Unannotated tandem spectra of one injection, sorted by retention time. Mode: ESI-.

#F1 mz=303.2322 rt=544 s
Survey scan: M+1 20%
256.2360 29
303.2343 100

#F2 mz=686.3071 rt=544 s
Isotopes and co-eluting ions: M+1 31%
312.2935 100
355.0583 31
641.5718 84

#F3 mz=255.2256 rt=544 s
253.2096 100
253.2177 95

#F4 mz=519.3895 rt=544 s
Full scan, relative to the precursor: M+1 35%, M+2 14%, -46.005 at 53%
473.3887 100

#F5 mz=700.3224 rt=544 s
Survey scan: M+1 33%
255.2311 19
264.9907 25
312.2870 100
313.2924 40
476.2743 23
496.2762 26
516.2855 37
641.5754 41

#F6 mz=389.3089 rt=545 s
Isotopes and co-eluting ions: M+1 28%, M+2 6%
317.8443 100

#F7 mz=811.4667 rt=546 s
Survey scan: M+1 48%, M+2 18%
126.9059 26
811.4604 100

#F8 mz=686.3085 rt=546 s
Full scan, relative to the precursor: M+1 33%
312.2905 100
641.5774 75

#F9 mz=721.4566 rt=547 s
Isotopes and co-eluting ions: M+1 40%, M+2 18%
126.9061 19
721.4550 100

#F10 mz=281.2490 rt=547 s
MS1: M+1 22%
281.2491 100

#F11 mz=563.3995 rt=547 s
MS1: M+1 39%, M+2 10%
229.1818 100
230.1878 16
243.1964 21
255.2354 17
333.2105 12
563.4072 18

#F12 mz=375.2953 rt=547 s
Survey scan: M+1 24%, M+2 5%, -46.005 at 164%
343.2330 100

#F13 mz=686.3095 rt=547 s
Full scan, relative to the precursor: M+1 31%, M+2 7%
281.2399 95
312.2898 100
313.2951 95

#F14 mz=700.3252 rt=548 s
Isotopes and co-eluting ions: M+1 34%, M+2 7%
229.0387 10
305.0045 16
312.2912 100
313.2929 24
343.0159 13
476.2784 26
477.2776 13
496.2854 17
516.2900 17
540.2736 12
641.5714 37
642.5659 19

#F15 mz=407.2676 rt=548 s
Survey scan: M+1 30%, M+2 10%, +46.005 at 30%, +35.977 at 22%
126.9066 11
389.2548 100
390.2563 18
391.2345 10
407.2646 54

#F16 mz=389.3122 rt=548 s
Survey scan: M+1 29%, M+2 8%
329.2877 100

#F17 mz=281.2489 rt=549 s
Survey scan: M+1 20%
253.4812 1
281.2492 100

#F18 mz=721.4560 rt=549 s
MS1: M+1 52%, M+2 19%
126.9041 26
721.4590 100

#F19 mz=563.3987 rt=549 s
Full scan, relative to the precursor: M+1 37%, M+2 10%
229.1803 100
230.1840 21
243.1963 73
244.2003 21
319.2000 6
333.2110 20
563.3979 29

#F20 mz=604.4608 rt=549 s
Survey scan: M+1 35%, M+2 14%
126.9051 26
604.4600 100

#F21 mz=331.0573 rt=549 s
126.9053 60
311.2766 27
313.2596 14
329.2896 100
331.0566 75

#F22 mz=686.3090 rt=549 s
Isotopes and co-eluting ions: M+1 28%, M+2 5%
281.2483 60
641.5738 100
642.5716 64

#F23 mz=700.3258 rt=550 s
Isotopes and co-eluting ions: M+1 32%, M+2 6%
126.9058 8
264.9877 9
305.0028 11
312.2912 100
313.2941 15
476.2765 8
496.2816 14
516.2855 13
540.2602 9
540.2738 8
641.5761 15

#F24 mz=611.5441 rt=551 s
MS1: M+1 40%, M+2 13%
281.2493 100
282.2519 14

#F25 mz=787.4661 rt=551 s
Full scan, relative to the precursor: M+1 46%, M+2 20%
126.9055 16
787.4658 100

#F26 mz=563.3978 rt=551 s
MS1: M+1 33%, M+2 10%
100.0031 8
213.1850 9
229.1817 100
230.1857 13
231.1882 9
243.1964 96
244.2023 21
281.2491 50
282.2515 24
319.1948 8
333.2122 24
563.4030 22

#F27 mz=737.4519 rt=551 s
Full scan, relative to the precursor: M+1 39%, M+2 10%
262.8203 2
737.4514 100

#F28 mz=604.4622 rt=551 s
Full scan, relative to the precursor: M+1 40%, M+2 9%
126.9060 78
544.3234 20
593.0530 22
604.4586 100

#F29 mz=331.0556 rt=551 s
126.9058 88
312.2782 25
313.2603 29
329.2888 100
331.0524 58

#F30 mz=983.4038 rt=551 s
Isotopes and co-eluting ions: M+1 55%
126.9052 29
983.4077 100

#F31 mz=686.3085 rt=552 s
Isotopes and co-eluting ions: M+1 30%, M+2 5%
126.9050 82
276.8257 48
281.2493 58
282.2447 55
312.2915 100
313.2928 59
641.5715 43

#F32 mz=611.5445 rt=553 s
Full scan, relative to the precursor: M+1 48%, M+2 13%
281.2481 100
282.2518 22

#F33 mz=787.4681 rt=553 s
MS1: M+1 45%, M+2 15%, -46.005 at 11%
126.9056 15
377.0924 21
785.6683 17
787.4632 100

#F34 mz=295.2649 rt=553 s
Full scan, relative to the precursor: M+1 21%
295.2656 100

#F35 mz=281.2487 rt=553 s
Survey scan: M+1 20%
281.2489 100
281.2710 2

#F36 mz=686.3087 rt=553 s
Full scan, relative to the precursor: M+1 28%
312.2903 100
641.5757 48

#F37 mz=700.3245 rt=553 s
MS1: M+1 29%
225.1875 12
264.9933 8
304.9996 7
312.2895 100
313.2936 7
436.2621 9
456.2720 8
476.2741 19
477.2727 10
496.2856 11
516.2850 18
517.2886 9
641.5688 30

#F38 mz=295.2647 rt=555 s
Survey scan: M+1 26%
295.2632 100

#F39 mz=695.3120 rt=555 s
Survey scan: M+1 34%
255.2341 23
599.4592 15
695.3069 100

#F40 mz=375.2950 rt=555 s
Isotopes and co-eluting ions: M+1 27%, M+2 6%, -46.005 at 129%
281.2505 100

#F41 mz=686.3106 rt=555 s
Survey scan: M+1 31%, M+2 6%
281.2483 54
312.2938 100
496.2765 35
516.2895 47
641.5751 39
642.5717 53

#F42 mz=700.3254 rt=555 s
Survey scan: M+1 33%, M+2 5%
216.9923 7
264.9960 8
284.9964 9
305.0056 9
312.2920 100
313.2975 21
427.2847 10
456.2682 13
476.2794 13
477.2817 11
496.2852 11
516.2928 11
641.5716 45
642.5781 11

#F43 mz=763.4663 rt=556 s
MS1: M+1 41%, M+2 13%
126.9055 3
161.1005 4
329.2874 2
763.4653 100

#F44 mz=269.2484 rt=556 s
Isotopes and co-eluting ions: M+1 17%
269.2498 100

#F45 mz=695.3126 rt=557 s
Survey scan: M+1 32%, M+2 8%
126.9062 79
161.0815 44
695.3115 100

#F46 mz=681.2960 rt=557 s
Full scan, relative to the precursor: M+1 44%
126.9039 100
167.0721 22
681.2957 57

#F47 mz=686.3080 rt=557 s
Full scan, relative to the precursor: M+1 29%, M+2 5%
153.0555 73
255.2358 23
312.2925 100
313.2930 24
641.5728 56
642.5742 31

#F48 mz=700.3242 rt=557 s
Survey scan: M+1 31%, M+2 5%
134.8959 6
284.9954 7
305.0029 7
312.2902 100
313.2931 15
456.2637 9
476.2767 17
496.2820 15
516.2880 14
580.2837 6
641.5694 18
641.5809 24
642.5822 10

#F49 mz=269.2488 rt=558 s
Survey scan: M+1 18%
269.2491 100

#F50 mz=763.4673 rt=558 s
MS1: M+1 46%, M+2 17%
126.9062 9
225.0023 6
763.4672 100

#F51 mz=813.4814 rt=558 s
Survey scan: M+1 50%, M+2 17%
126.9046 22
755.4665 9
813.4814 100

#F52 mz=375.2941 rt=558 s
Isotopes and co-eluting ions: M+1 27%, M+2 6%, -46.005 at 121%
329.2873 100

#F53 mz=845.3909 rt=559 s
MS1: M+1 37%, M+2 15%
126.9065 34
763.4562 17
843.3926 80
845.3945 100

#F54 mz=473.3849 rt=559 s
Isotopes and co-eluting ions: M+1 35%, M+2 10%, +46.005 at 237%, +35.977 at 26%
126.9074 20
473.3836 100

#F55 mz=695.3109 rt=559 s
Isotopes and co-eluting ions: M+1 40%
126.9063 62
218.8433 49
398.1779 49
695.3040 100

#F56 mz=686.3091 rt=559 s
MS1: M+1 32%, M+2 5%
153.0561 35
312.2917 100
641.5764 44

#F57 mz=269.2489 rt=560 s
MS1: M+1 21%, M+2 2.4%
269.2494 100

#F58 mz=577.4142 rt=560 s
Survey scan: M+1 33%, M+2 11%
243.1969 100
244.2016 17
257.1874 4
257.2118 19
333.2079 13
575.4578 7
577.4142 50

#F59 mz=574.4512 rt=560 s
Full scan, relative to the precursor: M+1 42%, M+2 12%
228.2055 8
243.1947 9
257.2135 7
269.2502 18
270.2472 10
270.2539 9
365.1604 7
574.4527 100

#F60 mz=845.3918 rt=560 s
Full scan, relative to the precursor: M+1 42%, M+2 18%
126.9057 35
843.3954 73
845.3982 100

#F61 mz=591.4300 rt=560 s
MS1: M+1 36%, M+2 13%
161.1010 24
239.2045 33
241.2176 53
255.2001 27
256.1994 20
257.2114 100
296.2210 17
333.2108 68
337.1682 22
349.2072 56
350.2076 23
533.3516 33
537.2459 21
591.4269 85

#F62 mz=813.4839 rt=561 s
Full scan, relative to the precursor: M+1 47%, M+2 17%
126.9044 56
813.4814 100

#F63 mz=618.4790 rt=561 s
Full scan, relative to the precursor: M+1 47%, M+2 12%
363.1859 37
364.1888 26
531.3678 57
601.4517 86
602.4539 27
618.4749 100

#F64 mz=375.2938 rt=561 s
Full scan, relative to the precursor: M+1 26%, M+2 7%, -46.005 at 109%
375.1833 100

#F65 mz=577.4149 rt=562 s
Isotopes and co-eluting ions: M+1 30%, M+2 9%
229.1807 10
243.1974 100
244.1920 8
244.2017 18
257.2132 43
258.2109 7
333.2116 9
575.4518 13
577.4156 40

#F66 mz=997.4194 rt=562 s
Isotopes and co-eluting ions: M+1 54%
126.9063 10
997.4170 100

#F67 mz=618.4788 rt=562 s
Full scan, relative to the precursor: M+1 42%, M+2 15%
126.9042 31
363.1859 19
363.7684 13
364.1936 15
365.1807 24
381.1971 14
531.3765 49
532.3782 21
601.4531 51
602.4537 28
618.4765 100

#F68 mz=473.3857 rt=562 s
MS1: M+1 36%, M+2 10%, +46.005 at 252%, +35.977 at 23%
457.3391 31
473.3861 100

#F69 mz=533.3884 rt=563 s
126.9047 65
213.1863 36
319.1943 12
468.2294 10
473.3835 100
474.3891 25
475.3840 7

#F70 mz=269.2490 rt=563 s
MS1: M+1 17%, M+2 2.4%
269.2480 100

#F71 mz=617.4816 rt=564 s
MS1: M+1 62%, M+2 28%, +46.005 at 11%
363.1848 100
364.1830 55
531.3715 97
601.4478 90
602.4458 54
602.4638 60
603.4552 46
617.4816 38

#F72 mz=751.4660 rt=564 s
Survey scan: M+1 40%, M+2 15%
126.9051 26
751.4667 100

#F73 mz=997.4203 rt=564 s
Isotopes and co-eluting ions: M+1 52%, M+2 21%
126.9040 23
997.4240 100

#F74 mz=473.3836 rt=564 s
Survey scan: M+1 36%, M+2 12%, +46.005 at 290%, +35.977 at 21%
473.2893 30
473.3856 100

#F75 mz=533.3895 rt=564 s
126.9044 42
213.1872 16
473.3854 100
474.3849 41
475.3901 10
533.3864 12

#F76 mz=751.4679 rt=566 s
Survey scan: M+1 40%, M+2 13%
751.4632 100

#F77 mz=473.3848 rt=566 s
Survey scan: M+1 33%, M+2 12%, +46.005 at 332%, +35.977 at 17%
473.3832 100

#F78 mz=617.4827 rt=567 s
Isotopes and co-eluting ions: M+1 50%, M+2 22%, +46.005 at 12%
272.2319 31
363.1843 70
364.1884 41
531.3768 100
532.3806 66
601.4532 82
602.4492 64
603.4453 51

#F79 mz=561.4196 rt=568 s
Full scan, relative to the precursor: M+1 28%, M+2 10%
126.9059 55
227.2034 34
241.2183 39
255.2350 39
319.1970 83
321.1749 47
333.2115 78
561.4249 100

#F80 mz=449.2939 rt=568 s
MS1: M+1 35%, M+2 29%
363.1866 100
364.1839 57
405.2833 22
433.2679 43
434.2678 47

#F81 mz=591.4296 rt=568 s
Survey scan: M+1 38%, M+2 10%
116.9279 5
161.1013 9
211.2021 5
243.1999 5
257.2126 100
258.2172 12
282.0501 5
333.2124 12
349.2086 9
427.1119 6
591.4288 41

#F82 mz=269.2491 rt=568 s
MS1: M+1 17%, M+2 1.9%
269.2489 100

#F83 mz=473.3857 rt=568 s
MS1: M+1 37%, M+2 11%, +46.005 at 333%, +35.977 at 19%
219.0870 14
473.3877 100

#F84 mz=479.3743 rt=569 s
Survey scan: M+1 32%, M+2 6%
435.2961 100

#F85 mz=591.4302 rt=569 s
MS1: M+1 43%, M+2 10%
239.8586 5
257.2119 100
258.2159 11
333.2092 12
349.2017 13
349.2141 5
350.2068 7
533.3488 5
591.4297 40

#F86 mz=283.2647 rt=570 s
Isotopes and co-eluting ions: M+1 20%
221.0678 19
283.2638 100

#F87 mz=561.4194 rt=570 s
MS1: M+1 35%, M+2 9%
227.2006 52
241.2123 21
255.2330 37
319.1919 68
321.1752 30
333.2105 71
334.2134 65
561.4221 100

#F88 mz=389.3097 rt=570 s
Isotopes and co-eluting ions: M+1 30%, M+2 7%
329.2773 100
329.2870 80

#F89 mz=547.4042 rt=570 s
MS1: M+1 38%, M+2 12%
213.1858 100
214.1870 13
227.2008 24
333.2119 26
334.2138 13
547.4052 61

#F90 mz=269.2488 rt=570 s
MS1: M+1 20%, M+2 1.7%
269.2490 100

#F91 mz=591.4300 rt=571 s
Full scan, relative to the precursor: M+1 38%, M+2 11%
161.0980 7
241.2179 28
242.2224 3
257.2124 41
258.2152 13
333.2113 8
349.2065 40
350.2056 3
350.2104 3
533.3510 3
591.4299 100

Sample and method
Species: Asparagopsis taxiformis
Mass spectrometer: Bruker timsTOF
Preparation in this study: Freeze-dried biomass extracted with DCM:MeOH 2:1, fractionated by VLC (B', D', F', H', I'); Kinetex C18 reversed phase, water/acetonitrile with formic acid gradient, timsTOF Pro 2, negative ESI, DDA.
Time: Fall
Material: gametophyte thalli
Sampling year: 2021
This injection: chromatography: Reversed phase; Phenomenex Kinetex C18 (50 x 2.1mm,1.7um)
Study: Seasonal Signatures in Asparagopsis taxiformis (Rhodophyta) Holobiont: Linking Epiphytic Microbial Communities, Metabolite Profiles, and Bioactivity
